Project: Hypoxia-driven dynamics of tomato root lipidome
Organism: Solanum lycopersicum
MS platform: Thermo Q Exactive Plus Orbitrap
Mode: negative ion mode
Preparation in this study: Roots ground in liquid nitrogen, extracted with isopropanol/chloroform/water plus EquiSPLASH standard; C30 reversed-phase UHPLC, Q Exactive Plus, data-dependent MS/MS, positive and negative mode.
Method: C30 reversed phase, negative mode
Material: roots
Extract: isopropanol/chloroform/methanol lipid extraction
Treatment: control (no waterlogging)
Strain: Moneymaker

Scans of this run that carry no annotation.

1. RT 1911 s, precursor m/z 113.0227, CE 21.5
|Product m/z|Rel. Int.|
|:-:|:-:|
|59.049|0.02|
|68.994|1.00|

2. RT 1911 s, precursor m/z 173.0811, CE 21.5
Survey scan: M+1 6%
|Product m/z|Rel. Int.|
|:-:|:-:|
|59.012|0.08|
|70.943|0.15|
|76.957|0.06|
|78.953|0.09|
|111.080|0.45|
|112.984|0.17|
|116.927|0.04|
|127.111|0.07|
|129.091|0.05|
|173.081|1.00|

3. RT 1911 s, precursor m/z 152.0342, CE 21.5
|Product m/z|Rel. Int.|
|:-:|:-:|
|53.005|0.02|
|109.028|0.03|
|122.036|0.03|
|152.034|1.00|

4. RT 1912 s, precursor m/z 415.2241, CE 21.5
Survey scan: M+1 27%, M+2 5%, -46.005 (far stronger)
|Product m/z|Rel. Int.|
|:-:|:-:|
|50.876|0.09|
|50.956|0.10|
|68.600|0.10|
|70.163|1.00|
|86.341|0.14|
|163.261|0.11|
|165.612|0.11|
|212.912|0.15|

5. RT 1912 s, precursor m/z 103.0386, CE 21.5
|Product m/z|Rel. Int.|
|:-:|:-:|
|57.033|1.00|
|59.049|0.24|
|61.987|0.09|
|72.996|0.05|
|103.039|0.23|

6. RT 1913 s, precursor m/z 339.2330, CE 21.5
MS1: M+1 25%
|Product m/z|Rel. Int.|
|:-:|:-:|
|163.111|0.04|
|339.233|1.00|

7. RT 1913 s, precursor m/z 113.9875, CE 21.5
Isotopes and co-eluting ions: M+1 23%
|Product m/z|Rel. Int.|
|:-:|:-:|
|57.033|0.02|
|59.049|0.08|
|68.994|1.00|
|69.998|0.89|
|97.930|0.02|
|113.988|0.17|

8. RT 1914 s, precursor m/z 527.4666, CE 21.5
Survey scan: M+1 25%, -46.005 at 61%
|Product m/z|Rel. Int.|
|:-:|:-:|
|91.020|0.03|
|112.984|0.02|
|212.910|0.03|
|240.781|0.01|
|241.914|0.03|
|253.165|0.02|
|285.966|0.01|
|435.422|0.04|
|449.142|0.02|
|527.466|1.00|

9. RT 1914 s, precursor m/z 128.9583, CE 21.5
|Product m/z|Rel. Int.|
|:-:|:-:|
|85.028|1.00|
|101.023|0.27|

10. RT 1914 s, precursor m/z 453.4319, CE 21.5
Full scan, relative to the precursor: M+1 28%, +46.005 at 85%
|Product m/z|Rel. Int.|
|:-:|:-:|
|59.012|0.13|
|59.015|0.04|
|112.984|0.07|
|248.961|0.04|
|275.326|0.03|
|306.792|0.04|
|332.932|0.03|
|405.440|0.04|
|436.449|0.03|
|453.433|1.00|

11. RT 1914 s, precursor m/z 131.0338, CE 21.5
|Product m/z|Rel. Int.|
|:-:|:-:|
|85.064|0.41|
|87.044|1.00|
|98.957|0.14|
|99.924|0.18|
|113.925|0.32|
|131.034|0.38|

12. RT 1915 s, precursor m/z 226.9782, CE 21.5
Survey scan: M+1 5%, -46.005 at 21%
|Product m/z|Rel. Int.|
|:-:|:-:|
|68.994|0.08|
|112.984|1.00|

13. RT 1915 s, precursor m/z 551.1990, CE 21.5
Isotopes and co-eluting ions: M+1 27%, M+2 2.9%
|Product m/z|Rel. Int.|
|:-:|:-:|
|68.994|0.11|
|112.984|1.00|

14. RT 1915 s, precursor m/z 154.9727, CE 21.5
|Product m/z|Rel. Int.|
|:-:|:-:|
|58.990|0.11|
|60.986|0.27|
|68.994|0.16|
|112.984|1.00|
|154.973|0.03|

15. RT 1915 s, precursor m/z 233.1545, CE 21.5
|Product m/z|Rel. Int.|
|:-:|:-:|
|70.028|0.09|
|112.984|0.10|
|138.999|0.31|
|159.893|0.03|
|188.942|0.05|
|200.865|0.04|
|200.939|0.11|
|201.864|0.03|
|201.940|0.13|
|233.152|1.00|

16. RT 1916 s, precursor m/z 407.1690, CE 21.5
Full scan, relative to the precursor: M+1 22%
|Product m/z|Rel. Int.|
|:-:|:-:|
|68.994|0.06|
|71.046|0.16|
|71.050|0.07|
|112.984|1.00|
|297.681|0.05|

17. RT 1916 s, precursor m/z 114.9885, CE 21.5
|Product m/z|Rel. Int.|
|:-:|:-:|
|52.899|0.05|
|68.994|1.00|
|71.012|0.08|
|97.930|0.07|
|99.924|0.42|
|114.989|0.14|

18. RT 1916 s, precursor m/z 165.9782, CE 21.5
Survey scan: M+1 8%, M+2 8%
|Product m/z|Rel. Int.|
|:-:|:-:|
|57.974|0.01|
|134.006|0.01|
|165.978|1.00|

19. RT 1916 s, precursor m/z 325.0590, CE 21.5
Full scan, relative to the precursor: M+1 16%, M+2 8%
|Product m/z|Rel. Int.|
|:-:|:-:|
|161.017|0.01|
|162.025|0.28|
|163.033|0.16|
|293.087|0.01|
|325.059|1.00|

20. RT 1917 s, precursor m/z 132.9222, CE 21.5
|Product m/z|Rel. Int.|
|:-:|:-:|
|70.043|0.03|
|73.991|0.02|
|76.998|0.02|
|80.042|0.02|
|99.030|0.02|
|100.933|0.04|
|115.919|1.00|
|116.920|0.06|
|132.922|0.15|

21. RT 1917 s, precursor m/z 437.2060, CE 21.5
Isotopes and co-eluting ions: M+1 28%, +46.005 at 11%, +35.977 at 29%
|Product m/z|Rel. Int.|
|:-:|:-:|
|68.994|0.08|
|112.984|1.00|

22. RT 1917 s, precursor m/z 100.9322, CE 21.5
|Product m/z|Rel. Int.|
|:-:|:-:|
|57.033|0.04|
|61.929|0.03|
|79.036|0.03|
|100.932|1.00|

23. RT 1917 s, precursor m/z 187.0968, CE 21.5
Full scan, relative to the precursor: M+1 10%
|Product m/z|Rel. Int.|
|:-:|:-:|
|59.012|0.04|
|99.924|0.06|
|115.919|0.08|
|125.096|0.47|
|126.099|0.05|
|142.897|0.12|
|143.898|0.20|
|158.892|0.23|
|159.893|0.32|
|187.097|1.00|

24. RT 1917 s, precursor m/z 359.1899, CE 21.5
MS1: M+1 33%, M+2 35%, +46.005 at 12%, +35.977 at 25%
|Product m/z|Rel. Int.|
|:-:|:-:|
|112.984|0.51|
|123.900|0.26|
|233.165|1.00|
|242.045|0.21|
|295.182|0.61|

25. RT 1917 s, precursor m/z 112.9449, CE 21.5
|Product m/z|Rel. Int.|
|:-:|:-:|
|59.049|0.02|
|68.994|1.00|

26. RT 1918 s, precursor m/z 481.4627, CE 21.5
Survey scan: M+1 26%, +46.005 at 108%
|Product m/z|Rel. Int.|
|:-:|:-:|
|59.012|0.14|
|70.978|0.14|
|173.106|0.03|
|197.859|0.03|
|199.851|0.03|
|212.912|0.06|
|309.902|0.07|
|409.312|0.09|
|437.078|0.03|
|481.465|1.00|

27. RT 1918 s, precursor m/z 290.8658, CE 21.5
|Product m/z|Rel. Int.|
|:-:|:-:|
|164.888|0.12|
|258.876|1.00|
|290.866|0.03|

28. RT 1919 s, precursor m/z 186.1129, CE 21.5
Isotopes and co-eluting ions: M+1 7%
|Product m/z|Rel. Int.|
|:-:|:-:|
|99.924|0.03|
|122.943|0.03|
|125.059|0.02|
|125.096|0.60|
|142.897|0.12|
|158.892|0.19|
|178.815|0.02|
|186.113|1.00|

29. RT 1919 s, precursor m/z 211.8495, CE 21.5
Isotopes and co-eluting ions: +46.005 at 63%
|Product m/z|Rel. Int.|
|:-:|:-:|
|70.025|0.03|
|70.029|0.12|
|118.923|0.03|
|167.107|0.02|
|179.858|1.00|
|180.858|0.49|
|211.848|0.16|

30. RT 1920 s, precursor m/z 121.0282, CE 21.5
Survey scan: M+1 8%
|Product m/z|Rel. Int.|
|:-:|:-:|
|53.467|0.02|
|55.830|0.02|
|56.721|0.02|
|61.231|0.02|
|61.987|0.03|
|64.779|0.02|
|70.290|0.09|
|70.295|0.10|
|121.028|1.00|

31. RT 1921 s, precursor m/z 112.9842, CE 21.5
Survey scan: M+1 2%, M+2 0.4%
|Product m/z|Rel. Int.|
|:-:|:-:|
|59.049|0.02|
|68.994|1.00|
|112.984|0.10|

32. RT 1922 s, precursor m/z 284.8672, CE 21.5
|Product m/z|Rel. Int.|
|:-:|:-:|
|112.984|0.04|
|158.889|0.12|
|252.877|1.00|
|284.867|0.03|

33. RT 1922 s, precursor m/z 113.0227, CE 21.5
|Product m/z|Rel. Int.|
|:-:|:-:|
|59.049|0.02|
|68.994|1.00|

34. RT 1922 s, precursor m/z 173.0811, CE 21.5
|Product m/z|Rel. Int.|
|:-:|:-:|
|59.012|0.08|
|76.957|0.09|
|78.953|0.12|
|111.080|0.44|
|112.984|0.21|
|127.112|0.05|
|129.055|0.05|
|155.070|0.04|
|156.894|0.06|
|173.081|1.00|

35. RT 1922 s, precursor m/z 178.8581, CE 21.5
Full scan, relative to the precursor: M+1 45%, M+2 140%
|Product m/z|Rel. Int.|
|:-:|:-:|
|59.012|0.03|
|84.989|0.03|
|89.023|0.03|
|134.874|0.02|
|144.870|0.27|
|161.885|0.04|
|162.025|0.05|
|162.891|0.05|
|163.028|0.02|
|178.858|1.00|

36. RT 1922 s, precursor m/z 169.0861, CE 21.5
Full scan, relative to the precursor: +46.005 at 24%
|Product m/z|Rel. Int.|
|:-:|:-:|
|97.064|0.09|
|125.060|0.14|
|125.096|1.00|
|134.864|0.17|
|169.086|0.55|

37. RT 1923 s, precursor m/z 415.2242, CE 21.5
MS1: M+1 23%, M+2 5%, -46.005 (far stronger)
|Product m/z|Rel. Int.|
|:-:|:-:|
|61.045|0.17|
|70.161|1.00|
|70.166|0.36|
|109.473|0.14|
|110.402|0.14|
|114.462|0.15|
|184.657|0.15|
|235.503|0.18|
|238.157|0.17|

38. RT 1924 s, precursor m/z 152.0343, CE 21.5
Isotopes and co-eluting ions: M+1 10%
|Product m/z|Rel. Int.|
|:-:|:-:|
|108.044|0.03|
|109.028|0.02|
|122.036|0.04|
|142.178|0.02|
|152.034|1.00|

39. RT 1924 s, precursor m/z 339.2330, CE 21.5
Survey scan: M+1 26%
|Product m/z|Rel. Int.|
|:-:|:-:|
|163.112|0.04|
|339.233|1.00|

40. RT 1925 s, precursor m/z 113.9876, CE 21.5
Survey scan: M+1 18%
|Product m/z|Rel. Int.|
|:-:|:-:|
|57.033|0.03|
|59.049|0.04|
|68.994|1.00|
|69.998|0.95|
|113.988|0.19|

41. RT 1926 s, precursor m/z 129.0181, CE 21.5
|Product m/z|Rel. Int.|
|:-:|:-:|
|52.983|0.23|
|61.987|0.22|
|85.028|1.00|
|101.023|0.35|
|129.018|0.50|

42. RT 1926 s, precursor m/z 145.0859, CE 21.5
|Product m/z|Rel. Int.|
|:-:|:-:|
|59.012|0.04|
|83.049|0.39|
|99.080|0.16|
|99.924|0.06|
|100.932|0.43|
|101.059|0.42|
|115.919|1.00|
|116.919|0.09|
|145.086|0.27|

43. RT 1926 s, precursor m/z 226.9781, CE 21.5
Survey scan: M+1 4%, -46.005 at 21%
|Product m/z|Rel. Int.|
|:-:|:-:|
|68.994|0.09|
|112.984|1.00|

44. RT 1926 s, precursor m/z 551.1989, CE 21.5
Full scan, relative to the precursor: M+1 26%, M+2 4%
|Product m/z|Rel. Int.|
|:-:|:-:|
|68.994|0.11|
|112.984|1.00|

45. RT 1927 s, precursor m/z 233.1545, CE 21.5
|Product m/z|Rel. Int.|
|:-:|:-:|
|71.081|0.04|
|112.984|0.09|
|138.999|0.29|
|157.884|0.03|
|159.893|0.03|
|188.942|0.05|
|200.866|0.07|
|200.939|0.13|
|201.940|0.15|
|233.152|1.00|

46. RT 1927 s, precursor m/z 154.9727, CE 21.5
|Product m/z|Rel. Int.|
|:-:|:-:|
|58.990|0.11|
|60.986|0.28|
|68.994|0.22|
|101.037|0.02|
|112.984|1.00|
|154.973|0.03|

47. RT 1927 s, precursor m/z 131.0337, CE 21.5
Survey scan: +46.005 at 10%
|Product m/z|Rel. Int.|
|:-:|:-:|
|59.012|0.04|
|69.050|1.00|
|79.051|0.04|
|85.064|0.12|
|87.044|0.20|
|113.925|0.07|
|131.034|0.13|

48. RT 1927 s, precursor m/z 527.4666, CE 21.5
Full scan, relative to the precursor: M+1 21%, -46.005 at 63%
|Product m/z|Rel. Int.|
|:-:|:-:|
|91.020|0.03|
|93.017|0.02|
|212.911|0.02|
|230.919|0.01|
|241.913|0.04|
|435.422|0.04|
|441.383|0.01|
|458.869|0.01|
|511.448|0.02|
|527.466|1.00|

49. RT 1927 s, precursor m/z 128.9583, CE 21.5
|Product m/z|Rel. Int.|
|:-:|:-:|
|61.987|0.08|
|69.006|1.00|
|69.011|0.95|
|79.952|0.07|
|85.028|0.23|
|101.023|0.10|

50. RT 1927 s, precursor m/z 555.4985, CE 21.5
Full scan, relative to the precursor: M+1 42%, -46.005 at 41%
|Product m/z|Rel. Int.|
|:-:|:-:|
|70.957|0.05|
|70.961|0.05|
|91.020|0.05|
|192.141|0.02|
|463.453|0.06|
|555.498|1.00|

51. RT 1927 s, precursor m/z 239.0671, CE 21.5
|Product m/z|Rel. Int.|
|:-:|:-:|
|87.099|0.03|
|102.955|0.06|
|163.887|0.12|
|164.894|0.18|
|170.112|0.03|
|195.138|0.31|
|206.942|0.54|
|223.028|0.19|
|239.067|1.00|

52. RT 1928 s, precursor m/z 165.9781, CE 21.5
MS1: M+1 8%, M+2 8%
|Product m/z|Rel. Int.|
|:-:|:-:|
|57.974|0.01|
|134.006|0.01|
|165.978|1.00|

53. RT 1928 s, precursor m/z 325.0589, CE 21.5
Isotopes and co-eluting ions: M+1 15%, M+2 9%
|Product m/z|Rel. Int.|
|:-:|:-:|
|161.017|0.01|
|162.025|0.28|
|163.032|0.15|
|325.059|1.00|

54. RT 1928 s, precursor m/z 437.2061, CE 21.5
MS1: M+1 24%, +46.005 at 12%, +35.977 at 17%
|Product m/z|Rel. Int.|
|:-:|:-:|
|68.994|0.08|
|112.984|1.00|

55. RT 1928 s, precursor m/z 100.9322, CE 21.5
|Product m/z|Rel. Int.|
|:-:|:-:|
|57.033|0.04|
|100.932|1.00|

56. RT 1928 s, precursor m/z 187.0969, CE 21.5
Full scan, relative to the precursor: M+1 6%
|Product m/z|Rel. Int.|
|:-:|:-:|
|99.924|0.08|
|112.984|0.04|
|115.919|0.05|
|125.096|0.53|
|142.897|0.14|
|143.898|0.18|
|158.892|0.20|
|159.893|0.27|
|175.941|0.04|
|187.097|1.00|

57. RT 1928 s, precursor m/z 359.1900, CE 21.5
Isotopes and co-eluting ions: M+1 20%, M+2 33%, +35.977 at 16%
|Product m/z|Rel. Int.|
|:-:|:-:|
|112.984|0.69|
|118.994|0.25|
|123.982|0.23|
|195.984|0.29|
|233.166|1.00|
|295.181|0.76|

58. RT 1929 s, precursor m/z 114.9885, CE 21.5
|Product m/z|Rel. Int.|
|:-:|:-:|
|59.012|0.06|
|68.994|1.00|
|71.012|0.08|
|97.930|0.11|
|99.924|0.41|
|114.988|0.07|

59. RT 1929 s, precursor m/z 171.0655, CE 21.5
|Product m/z|Rel. Int.|
|:-:|:-:|
|68.994|0.13|
|74.960|0.33|
|76.956|0.42|
|102.956|0.05|
|109.065|0.08|
|112.984|1.00|
|126.880|0.05|
|127.075|0.59|
|171.066|0.34|

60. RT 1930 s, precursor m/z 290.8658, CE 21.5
|Product m/z|Rel. Int.|
|:-:|:-:|
|112.984|0.02|
|164.888|0.12|
|258.876|1.00|
|290.866|0.02|

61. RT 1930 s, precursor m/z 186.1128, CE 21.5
|Product m/z|Rel. Int.|
|:-:|:-:|
|70.886|0.02|
|70.888|0.05|
|70.892|0.09|
|99.924|0.03|
|112.984|0.04|
|125.096|0.53|
|142.897|0.16|
|158.892|0.25|
|186.113|1.00|

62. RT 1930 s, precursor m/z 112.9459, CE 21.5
|Product m/z|Rel. Int.|
|:-:|:-:|
|59.049|0.02|
|68.994|1.00|

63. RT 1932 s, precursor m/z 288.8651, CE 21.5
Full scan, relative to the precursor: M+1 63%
|Product m/z|Rel. Int.|
|:-:|:-:|
|162.887|0.13|
|256.875|1.00|
|288.865|0.05|

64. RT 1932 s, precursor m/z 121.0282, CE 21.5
|Product m/z|Rel. Int.|
|:-:|:-:|
|52.737|0.03|
|55.238|0.02|
|67.875|0.03|
|70.311|0.23|
|113.261|0.03|
|121.028|1.00|

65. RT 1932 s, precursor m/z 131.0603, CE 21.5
|Product m/z|Rel. Int.|
|:-:|:-:|
|62.045|0.03|
|85.064|0.10|
|87.044|0.20|
|99.924|0.04|
|113.925|0.07|
|131.060|1.00|

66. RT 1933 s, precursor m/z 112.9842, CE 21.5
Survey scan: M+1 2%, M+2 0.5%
|Product m/z|Rel. Int.|
|:-:|:-:|
|59.049|0.02|
|68.994|1.00|
|112.984|0.10|

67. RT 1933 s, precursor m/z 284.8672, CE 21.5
|Product m/z|Rel. Int.|
|:-:|:-:|
|112.984|0.06|
|158.890|0.08|
|252.877|1.00|
|284.867|0.03|

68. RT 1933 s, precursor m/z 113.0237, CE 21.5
|Product m/z|Rel. Int.|
|:-:|:-:|
|59.049|0.02|
|68.994|1.00|

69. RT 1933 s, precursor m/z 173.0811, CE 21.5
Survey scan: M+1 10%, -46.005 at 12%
|Product m/z|Rel. Int.|
|:-:|:-:|
|59.012|0.09|
|76.957|0.04|
|78.953|0.09|
|111.080|0.46|
|112.984|0.19|
|127.111|0.07|
|129.091|0.06|
|129.878|0.04|
|156.894|0.04|
|173.081|1.00|

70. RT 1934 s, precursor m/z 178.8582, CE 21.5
|Product m/z|Rel. Int.|
|:-:|:-:|
|59.012|0.03|
|84.989|0.05|
|134.874|0.05|
|144.870|0.22|
|146.048|0.02|
|161.884|0.02|
|162.025|0.04|
|162.890|0.04|
|178.858|1.00|

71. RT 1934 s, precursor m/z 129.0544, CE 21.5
|Product m/z|Rel. Int.|
|:-:|:-:|
|50.979|0.18|
|61.987|0.32|
|70.995|1.00|
|85.028|0.96|

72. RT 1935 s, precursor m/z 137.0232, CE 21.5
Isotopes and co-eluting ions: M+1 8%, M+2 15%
|Product m/z|Rel. Int.|
|:-:|:-:|
|93.033|0.92|
|94.036|0.06|
|95.000|0.05|
|108.020|0.14|
|137.023|1.00|

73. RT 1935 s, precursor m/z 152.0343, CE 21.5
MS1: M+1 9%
|Product m/z|Rel. Int.|
|:-:|:-:|
|70.027|0.23|
|109.028|0.03|
|122.036|0.04|
|152.034|1.00|

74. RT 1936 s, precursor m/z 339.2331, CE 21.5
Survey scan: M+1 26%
|Product m/z|Rel. Int.|
|:-:|:-:|
|163.112|0.04|
|339.233|1.00|

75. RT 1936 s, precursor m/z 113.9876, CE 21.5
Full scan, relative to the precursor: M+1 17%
|Product m/z|Rel. Int.|
|:-:|:-:|
|57.033|0.05|
|59.049|0.06|
|68.994|1.00|
|69.998|0.93|
|113.988|0.19|

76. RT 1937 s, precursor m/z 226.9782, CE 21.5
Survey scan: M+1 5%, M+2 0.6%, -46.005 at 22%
|Product m/z|Rel. Int.|
|:-:|:-:|
|68.994|0.08|
|112.984|1.00|

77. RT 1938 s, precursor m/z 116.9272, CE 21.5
|Product m/z|Rel. Int.|
|:-:|:-:|
|71.049|0.01|
|73.028|0.05|
|99.007|0.01|
|99.924|0.09|
|100.925|0.01|
|116.927|1.00|

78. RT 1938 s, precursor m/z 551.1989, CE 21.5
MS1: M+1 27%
|Product m/z|Rel. Int.|
|:-:|:-:|
|68.994|0.10|
|112.984|1.00|

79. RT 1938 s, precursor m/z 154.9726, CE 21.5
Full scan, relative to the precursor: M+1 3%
|Product m/z|Rel. Int.|
|:-:|:-:|
|58.990|0.10|
|60.986|0.27|
|68.994|0.17|
|101.037|0.02|
|112.984|1.00|
|154.973|0.02|

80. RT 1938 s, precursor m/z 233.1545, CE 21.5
|Product m/z|Rel. Int.|
|:-:|:-:|
|112.984|0.10|
|138.999|0.31|
|157.884|0.04|
|159.893|0.04|
|188.941|0.07|
|200.865|0.05|
|200.939|0.15|
|201.865|0.05|
|201.940|0.16|
|233.152|1.00|

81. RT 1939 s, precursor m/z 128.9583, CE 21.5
|Product m/z|Rel. Int.|
|:-:|:-:|
|61.987|0.07|
|69.049|1.00|
|85.028|0.14|

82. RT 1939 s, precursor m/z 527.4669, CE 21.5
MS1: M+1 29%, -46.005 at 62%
|Product m/z|Rel. Int.|
|:-:|:-:|
|88.019|0.01|
|91.020|0.02|
|102.924|0.01|
|112.985|0.02|
|212.911|0.02|
|241.913|0.03|
|317.985|0.01|
|377.086|0.01|
|435.421|0.05|
|527.466|1.00|

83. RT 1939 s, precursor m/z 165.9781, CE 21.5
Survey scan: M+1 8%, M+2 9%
|Product m/z|Rel. Int.|
|:-:|:-:|
|57.974|0.01|
|134.006|0.01|
|165.978|1.00|

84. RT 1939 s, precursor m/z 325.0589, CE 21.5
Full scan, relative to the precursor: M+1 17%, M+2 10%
|Product m/z|Rel. Int.|
|:-:|:-:|
|161.017|0.01|
|162.025|0.29|
|163.033|0.15|
|293.088|0.01|
|325.059|1.00|

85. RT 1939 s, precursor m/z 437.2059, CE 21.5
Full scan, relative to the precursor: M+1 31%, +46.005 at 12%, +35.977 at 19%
|Product m/z|Rel. Int.|
|:-:|:-:|
|68.994|0.08|
|112.984|1.00|

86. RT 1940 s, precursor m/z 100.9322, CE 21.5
|Product m/z|Rel. Int.|
|:-:|:-:|
|99.924|0.34|
|100.924|0.65|
|100.932|1.00|
|100.944|0.58|

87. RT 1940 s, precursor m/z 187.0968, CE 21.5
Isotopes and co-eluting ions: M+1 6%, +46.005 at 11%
|Product m/z|Rel. Int.|
|:-:|:-:|
|99.924|0.08|
|115.919|0.05|
|116.928|0.03|
|125.096|0.46|
|126.100|0.04|
|142.897|0.13|
|143.898|0.21|
|158.892|0.20|
|159.893|0.28|
|187.097|1.00|

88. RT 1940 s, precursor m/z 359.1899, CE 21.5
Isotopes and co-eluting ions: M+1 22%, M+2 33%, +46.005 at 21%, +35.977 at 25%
|Product m/z|Rel. Int.|
|:-:|:-:|
|112.984|0.64|
|157.101|0.22|
|233.165|1.00|
|295.181|0.40|

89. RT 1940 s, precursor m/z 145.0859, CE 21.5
|Product m/z|Rel. Int.|
|:-:|:-:|
|83.049|0.23|
|86.004|0.04|
|99.080|0.15|
|100.932|0.31|
|101.059|0.30|
|101.933|0.06|
|111.955|0.04|
|115.919|1.00|
|116.919|0.11|
|145.086|0.25|

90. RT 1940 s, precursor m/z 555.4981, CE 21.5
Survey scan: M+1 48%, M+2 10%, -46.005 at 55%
|Product m/z|Rel. Int.|
|:-:|:-:|
|51.026|0.01|
|69.021|0.01|
|91.021|0.05|
|160.956|0.01|
|162.141|0.01|
|288.125|0.02|
|298.358|0.01|
|351.362|0.01|
|463.453|0.06|
|555.498|1.00|

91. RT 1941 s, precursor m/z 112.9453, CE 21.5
|Product m/z|Rel. Int.|
|:-:|:-:|
|68.994|1.00|

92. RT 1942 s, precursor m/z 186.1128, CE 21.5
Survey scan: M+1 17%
|Product m/z|Rel. Int.|
|:-:|:-:|
|125.096|0.60|
|142.897|0.14|
|158.892|0.26|
|169.086|0.03|
|183.058|0.02|
|186.113|1.00|

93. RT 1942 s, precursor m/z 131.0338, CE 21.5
|Product m/z|Rel. Int.|
|:-:|:-:|
|85.064|0.39|
|87.044|1.00|
|113.925|0.38|
|131.033|0.33|

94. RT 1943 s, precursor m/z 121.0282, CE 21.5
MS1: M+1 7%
|Product m/z|Rel. Int.|
|:-:|:-:|
|63.925|0.02|
|91.039|0.02|
|94.028|0.02|
|121.028|1.00|

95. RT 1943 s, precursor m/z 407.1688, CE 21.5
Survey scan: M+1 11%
|Product m/z|Rel. Int.|
|:-:|:-:|
|68.994|0.09|
|112.984|1.00|
|292.740|0.04|
|308.280|0.04|
|355.858|0.04|

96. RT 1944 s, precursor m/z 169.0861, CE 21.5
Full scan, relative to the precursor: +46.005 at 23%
|Product m/z|Rel. Int.|
|:-:|:-:|
|66.025|0.07|
|71.049|0.11|
|97.065|0.17|
|125.059|0.13|
|125.096|1.00|
|134.864|0.13|
|169.086|0.45|

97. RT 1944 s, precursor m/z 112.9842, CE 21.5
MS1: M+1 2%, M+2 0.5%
|Product m/z|Rel. Int.|
|:-:|:-:|
|59.049|0.02|
|68.994|1.00|
|112.984|0.10|

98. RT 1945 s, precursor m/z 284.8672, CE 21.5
|Product m/z|Rel. Int.|
|:-:|:-:|
|112.984|0.06|
|158.889|0.12|
|252.877|1.00|
|284.866|0.02|

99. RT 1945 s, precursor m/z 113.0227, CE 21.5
|Product m/z|Rel. Int.|
|:-:|:-:|
|59.049|0.02|
|68.994|1.00|

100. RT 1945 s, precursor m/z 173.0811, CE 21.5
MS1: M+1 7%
|Product m/z|Rel. Int.|
|:-:|:-:|
|59.012|0.12|
|70.944|0.17|
|76.957|0.09|
|78.953|0.12|
|111.080|0.51|
|112.984|0.15|
|127.111|0.05|
|129.054|0.04|
|129.091|0.07|
|173.081|1.00|
